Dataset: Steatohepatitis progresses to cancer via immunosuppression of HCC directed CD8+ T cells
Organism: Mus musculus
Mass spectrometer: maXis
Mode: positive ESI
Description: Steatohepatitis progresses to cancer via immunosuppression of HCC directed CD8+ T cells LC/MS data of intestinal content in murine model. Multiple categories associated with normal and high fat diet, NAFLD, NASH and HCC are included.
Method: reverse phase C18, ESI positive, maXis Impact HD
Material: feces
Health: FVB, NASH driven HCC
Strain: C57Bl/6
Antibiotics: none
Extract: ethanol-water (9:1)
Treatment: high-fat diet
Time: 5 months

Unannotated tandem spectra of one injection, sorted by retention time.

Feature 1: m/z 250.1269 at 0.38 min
strong (>30%): 204.086 232.116 132.101 136.061 250.125 186.077 186.111 144.064 138.053 118.086 126.054
medium (5-30%): 214.105 86.098 127.042 137.046 168.063 233.120 84.045 204.123 168.103 187.114 133.106 233.102 84.081 243.134 150.061
weak (<5%): 129.103 117.049

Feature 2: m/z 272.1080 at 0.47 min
strong (>30%): 272.105 137.044
medium (5-30%): 255.129 184.102 270.137 140.073 202.118 153.056 227.098 266.111 208.102 231.079 84.043 160.030 178.017 156.075 130.089 189.080 98.095 193.096 237.223 152.069 173.091 198.978 116.075 123.054 249.161 256.139

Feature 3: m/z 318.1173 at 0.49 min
strong (>30%): 137.045 182.078
medium (5-30%): 165.051 132.101 138.051 136.075 140.033 316.106 186.073 122.032 110.073 182.052 167.090 147.114 123.045 265.750 120.080 147.099 289.112 119.077 102.042 170.050 234.060 299.163 213.987 142.091 159.030 168.056

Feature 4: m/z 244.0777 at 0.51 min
strong (>30%): 127.050 244.074
medium (5-30%): 120.080 228.119 166.087 200.130 166.055 143.038 129.102 140.001 158.033 171.109 227.094 110.024 113.060 155.082 208.040 184.092 131.952 113.037 198.078 111.066 130.039 205.030 215.040 226.100 181.098 189.145

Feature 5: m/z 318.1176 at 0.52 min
strong (>30%): 137.045 182.082
medium (5-30%): 316.102 188.067 316.137 136.075 165.055 132.102 316.179 143.117 302.089 129.099 147.109 255.103 171.115 204.066 271.120 170.099 255.060 200.110 300.157 126.085 166.087 298.109 110.076 158.007 119.042 120.076

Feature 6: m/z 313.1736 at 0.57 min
strong (>30%): 182.081 132.101 165.052 136.076
medium (5-30%): 296.115 183.086 123.043 86.098 250.108 265.251 184.061
weak (<5%): 137.080 276.089

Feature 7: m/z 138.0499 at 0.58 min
strong (>30%): 138.048 119.034 121.064
medium (5-30%): 92.057 120.053 120.037 107.048 105.042 98.975 122.069 121.044 95.972 116.981

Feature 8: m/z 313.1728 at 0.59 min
strong (>30%): 182.079 132.102 165.053 136.076
medium (5-30%): 296.114 123.044 166.056 86.098 183.085 294.101 250.111 303.043 133.105 200.094 147.039
weak (<5%): 276.085 87.872 268.121 265.243

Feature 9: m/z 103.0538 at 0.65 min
strong (>30%): 103.055
medium (5-30%): 95.049

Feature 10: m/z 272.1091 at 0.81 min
strong (>30%): 272.108
medium (5-30%): 147.115 159.030 173.087
weak (<5%): 218.062 137.043 201.090 253.070 187.021 255.096 130.107 229.005 255.151 159.116 237.079 255.137 261.037 173.125 256.113 127.088 176.020 198.975 229.999 253.089 84.043 269.956 225.033 227.112

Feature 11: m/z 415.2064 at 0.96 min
strong (>30%): 250.127 204.084 138.055 137.045
medium (5-30%): 186.075 166.084 205.087 144.066 126.054 168.066 120.081 251.129 169.067 167.089 253.083 316.180 272.108 251.067 121.045 203.055 248.111 143.079
weak (<5%): 238.063 413.099 129.063 140.170 231.281 345.052

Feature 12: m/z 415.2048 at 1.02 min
strong (>30%): 204.085 250.125 137.045 138.055 186.076
medium (5-30%): 144.065 120.082 166.089 126.055 205.088 181.094 251.128 272.113 187.103 129.101 339.213 127.036 277.090 190.121
weak (<5%): 247.130 91.053 113.033 167.119 192.999 400.160 411.157 147.074 162.075

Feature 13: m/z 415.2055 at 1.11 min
strong (>30%): 250.127 204.088 137.046 126.054
medium (5-30%): 186.079 138.052 168.063 205.091 251.127 253.090 84.043 166.083 144.061 120.080 357.234 127.056 324.235
weak (<5%): 134.066 208.971 309.142 197.139 281.048 102.056 111.072 233.951 320.262 175.122 250.079

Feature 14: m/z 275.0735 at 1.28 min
strong (>30%): 159.027 160.030
medium (5-30%): 86.097 273.113 180.077 260.154 237.104 150.066 174.089 273.181 110.059 156.082 120.078 140.066 188.076 212.084 273.137 106.052 181.087 258.033 168.068 255.141 183.111 273.267 145.081 237.068 159.077 185.067

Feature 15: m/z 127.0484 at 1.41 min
strong (>30%): 127.050 84.960
medium (5-30%): 120.979 108.045 103.975 85.962 84.046 103.006
weak (<5%): 109.028 110.025

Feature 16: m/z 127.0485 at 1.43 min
strong (>30%): 127.048 84.960
medium (5-30%): 110.023 96.047 109.036
weak (<5%): 97.052

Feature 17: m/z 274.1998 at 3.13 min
strong (>30%): 274.197
medium (5-30%): 256.189 102.057 116.071 238.178 109.108 214.179 246.168 148.123 231.110 256.121 83.051 129.096 141.101 263.130 243.116 245.131 175.074 216.148 138.133 101.106 159.111 173.137 181.083 212.096 195.050 200.093 246.136

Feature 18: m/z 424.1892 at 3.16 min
strong (>30%): 180.100 303.168
medium (5-30%): 304.170 116.072 196.060 181.104 422.225 120.082 196.133 408.214 424.192
weak (<5%): 381.229 132.103 162.087 377.142 359.123 124.076

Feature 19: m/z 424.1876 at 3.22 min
strong (>30%): 180.101 303.168 424.185 304.167
medium (5-30%): 124.074 181.103 120.083 281.120 116.074 327.136 86.096 422.232 173.118 136.075 386.199 110.073 311.201 422.155 182.101 422.191 223.119 328.139 291.195 244.104 130.064 180.060 262.113 409.167

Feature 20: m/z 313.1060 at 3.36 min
strong (>30%): 295.092 313.106 196.130 296.101
medium (5-30%): 277.083 268.104 267.098 168.136 249.096 126.093 247.145 278.084 221.098 120.079 167.090 240.091 295.161 297.157 311.086 145.097 298.102 219.114 223.068 202.066 136.086 162.090 263.158 85.089

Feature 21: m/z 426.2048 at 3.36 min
strong (>30%): 180.101
medium (5-30%): 305.183 424.183 181.104 306.189
weak (<5%): 116.070 389.271

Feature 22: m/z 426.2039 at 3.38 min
strong (>30%): 180.100 305.184
medium (5-30%): 424.184 86.096 424.253 409.202 130.064 407.180 371.257 151.109 210.091 300.139 312.100 181.105 354.243 132.101 134.101 412.222 168.074 270.112 328.221
weak (<5%): 81.884 250.065 295.109 338.676 341.115 211.150 285.146

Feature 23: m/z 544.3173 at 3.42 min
strong (>30%): 229.153
medium (5-30%): 544.316 542.280 120.082 191.116 360.198 136.075 211.139 185.131 413.226 86.096 541.293 229.117 219.111 216.097 253.087 127.084
weak (<5%): 230.159 228.184 542.768 369.197 205.095 318.184 368.670 129.103 542.170

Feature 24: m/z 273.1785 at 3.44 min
strong (>30%): 255.171 273.177 160.132 86.098 237.155
medium (5-30%): 168.137 256.172 219.891 151.114 238.158 193.138 172.129 225.070 251.055 130.060 141.994 143.082 169.094 222.156 190.047 227.109 118.061 142.074 184.996 194.082 210.106 238.123 93.068

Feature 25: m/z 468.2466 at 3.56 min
strong (>30%): 468.248 344.171
medium (5-30%): 285.160 345.177 343.162 466.287 211.123 466.232 156.073 225.138 466.193 344.097 450.289 180.101 271.143
weak (<5%): 346.171 465.246 159.091 235.117 263.137 398.226 227.147 140.081 283.132 129.101 450.248 116.075 245.119

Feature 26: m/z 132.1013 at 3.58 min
strong (>30%): 86.096 132.099
medium (5-30%): 86.019 115.050

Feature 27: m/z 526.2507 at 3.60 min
strong (>30%): 150.057
medium (5-30%): 133.030 279.233 526.244 120.082 524.310 180.100 305.186 412.146 129.100 104.052 524.243 311.196 229.150 523.312
weak (<5%): 523.364 263.139 152.052 196.130 245.107 199.141 492.191 260.141

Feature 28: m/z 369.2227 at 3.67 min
strong (>30%): 369.224 367.208
medium (5-30%): 367.156 86.096 367.109 163.076 351.215 186.108 335.140 347.227 315.195 353.257 326.181 349.200 303.198 135.116 181.101 331.230 208.076 148.082 355.174 223.142 205.083 273.149 270.115 271.153 161.125 129.067

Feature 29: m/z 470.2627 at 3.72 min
strong (>30%): 470.264 345.180
medium (5-30%): 468.306 344.171 295.224 285.159 277.214 156.074 346.181 189.110 166.084 468.245 212.128 86.097 213.139
weak (<5%): 227.162 136.077 99.080 272.153 237.165 327.168 199.178 296.217 467.776 171.114 123.081 164.070 303.160

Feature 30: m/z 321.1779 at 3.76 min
strong (>30%): 168.100 150.094 303.166 126.091 166.087 302.168 178.081 136.075 194.074 258.128 304.171
medium (5-30%): 169.104 265.174 319.183 301.218 83.088 161.136 319.164 122.095 167.088 305.183 119.087 127.092 293.188 269.166 275.169 137.075 173.101

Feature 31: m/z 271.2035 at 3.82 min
strong (>30%): 271.204 253.193
medium (5-30%): 183.116 123.079 119.087 137.097 253.133 254.199 123.046 161.099 175.114 215.104 142.080 83.049 202.099 93.059 96.094 129.013 143.070 198.133 127.036 128.060 135.079 104.052 131.080 235.139 147.111 156.073

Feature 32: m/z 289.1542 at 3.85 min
strong (>30%): 289.155 166.085 229.135
medium (5-30%): 184.072 253.150 145.099 216.065 271.207 253.194 244.142 175.069 243.093 287.130 261.099 228.138 287.176 81.041 213.158 248.067 270.167 133.089 227.179 132.083 187.083 207.131 252.210 175.107 243.153

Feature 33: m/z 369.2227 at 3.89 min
strong (>30%): 367.166 369.223 367.206
medium (5-30%): 350.199 213.154 367.121 242.101 331.199 367.258 333.169 349.226 181.114 211.174 271.161 353.245 259.168 301.048 333.081 239.173 254.080 133.064 221.155 283.170 366.716 135.127 351.216 357.348 160.124

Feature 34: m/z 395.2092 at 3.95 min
strong (>30%): 277.213 189.113 295.227 393.227
medium (5-30%): 125.095 278.217 171.097 86.099 377.227 193.122 151.114 209.095 377.208 136.075 221.149 275.203 357.177 357.241 128.107 173.137 359.213 393.263 147.052 211.131 359.185 237.161 118.081 392.775

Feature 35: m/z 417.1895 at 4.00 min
strong (>30%): 319.222 399.179 417.193 317.209
medium (5-30%): 320.227 318.212 335.218 301.211 415.198 361.233 415.330 400.193 147.080 126.129 289.759 177.049 336.231 406.205 145.098 274.125 238.160 311.084 415.230 166.086 290.092 123.044 286.174 217.123

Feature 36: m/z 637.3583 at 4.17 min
strong (>30%): 591.315 466.236 637.356 467.239 468.246 592.318 344.174
medium (5-30%): 327.169 635.349 136.076 438.204 353.099 469.252 343.167 371.111 394.213 180.103 267.169 634.284 255.115 303.169 110.068 634.684 120.078 305.778 213.159 333.181 395.232

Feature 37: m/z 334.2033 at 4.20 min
strong (>30%): 334.205 317.182 193.157 175.146
medium (5-30%): 317.213 332.142 133.098 299.192 314.184 314.266 315.213 95.087 199.147 185.129 219.136 111.077 298.219 125.099 109.097 151.113 220.143 105.070 318.210 332.116 91.062 156.146 184.124 261.181

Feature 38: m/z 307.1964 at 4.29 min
strong (>30%): 182.116 307.200
medium (5-30%): 122.096 247.178 180.103 164.108 183.119
weak (<5%): 126.093

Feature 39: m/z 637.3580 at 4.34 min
strong (>30%): 591.314 466.233 387.192 180.101 592.315 637.358 329.181 635.324 593.328
medium (5-30%): 467.235 359.157 635.270 512.268 388.188 431.192 589.296 512.221 303.172 468.226 513.276 337.156 120.082 358.148 299.135 563.105 619.252 301.154 307.209

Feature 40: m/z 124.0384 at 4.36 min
strong (>30%): 124.039
weak (<5%): 84.963

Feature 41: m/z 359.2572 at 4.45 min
strong (>30%): 359.262 341.247 342.248 341.216 181.071 357.272
medium (5-30%): 197.132 341.172 133.099 185.135 357.188 167.073 343.139 199.147 299.157 159.119 166.082 321.244 119.089 312.181 85.067 161.095 131.086 191.106 228.121 173.132 277.220 323.193

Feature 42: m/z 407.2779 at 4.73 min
strong (>30%): 371.258 353.243 389.265 387.248 407.273 388.252 354.249 369.237
medium (5-30%): 405.266 135.116 335.234 171.115 199.146 372.261 181.117 370.252 157.101 173.130 145.100 159.117 147.115 373.271 405.194 161.133 183.116 390.273 211.143 227.139

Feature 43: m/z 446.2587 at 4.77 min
strong (>30%): 446.260 177.053
medium (5-30%): 444.237 349.224 413.188 427.143 355.261 136.063 152.072 213.164 137.061 123.116 251.085 371.258 427.237 349.148 105.066 119.089 131.085 178.051 197.782 228.170 369.192 137.100 435.204 145.030 279.237 392.252

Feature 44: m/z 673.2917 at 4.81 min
strong (>30%): 381.110 180.102 673.291
medium (5-30%): 382.113 303.174 86.095 383.109 219.073 305.181 671.279 299.135 181.104 528.278 369.140 353.235 166.087 445.168 671.384 345.160 671.701 226.119 167.094 429.281 593.339 671.331 136.074 253.084 351.183

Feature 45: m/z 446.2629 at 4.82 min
strong (>30%): 446.259
medium (5-30%): 177.053 411.288 293.185 431.315 444.255 381.212 132.109 428.241 335.213 333.176 236.121 386.286 429.291 169.102 444.164 162.058 279.141 430.243 269.193 167.077 174.135 356.225 139.111 393.272 395.286 203.090 408.274

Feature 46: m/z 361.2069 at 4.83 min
strong (>30%): 230.116 341.281 202.120 359.293 245.084 359.186 165.089 361.207 279.232 301.143 231.120 342.281
medium (5-30%): 347.153 347.138 359.144 343.203 139.105 157.102 163.071 129.066 345.241 347.073 223.079 359.225 121.109 340.916 245.160 342.223

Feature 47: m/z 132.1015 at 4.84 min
strong (>30%): 132.100 86.097
medium (5-30%): 111.023 87.098

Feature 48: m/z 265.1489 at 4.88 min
strong (>30%): 224.124 263.154 215.113 195.085 159.115 233.126 151.067 145.100 219.137 236.136 204.108 255.088 247.167
medium (5-30%): 150.059 215.253 212.108 81.068 180.079 223.112 209.811 225.165 197.108 97.996 186.984 177.064 177.127 123.119 191.092

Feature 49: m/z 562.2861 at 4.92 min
strong (>30%): 428.297 464.314 482.331 337.253 446.311
medium (5-30%): 429.304 431.313 465.320 562.280 483.333 174.092 338.247 560.276 120.083 303.166 559.295 210.137 75.028 225.158 334.229 227.175 319.238 211.145 197.131 559.357 229.154 241.192 320.203

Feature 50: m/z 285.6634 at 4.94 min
strong (>30%): 251.140 224.125 233.129 242.133 272.153 260.144 206.115
medium (5-30%): 215.116 263.148 229.107 225.125 169.084 121.102 200.113 164.083 217.114 218.121 183.104 261.150 209.114 171.090 174.101 254.140 271.126 283.159 283.114 196.092 83.086

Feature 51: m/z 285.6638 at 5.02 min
strong (>30%): 272.153 260.145 224.123 242.135 233.129 283.161 263.153 251.138 215.114
medium (5-30%): 274.154 206.113 209.121 262.859 200.116 254.140 252.145 229.104 199.150 81.069 269.149 178.084 254.112 159.116 211.116 233.088 206.816 256.197 181.089
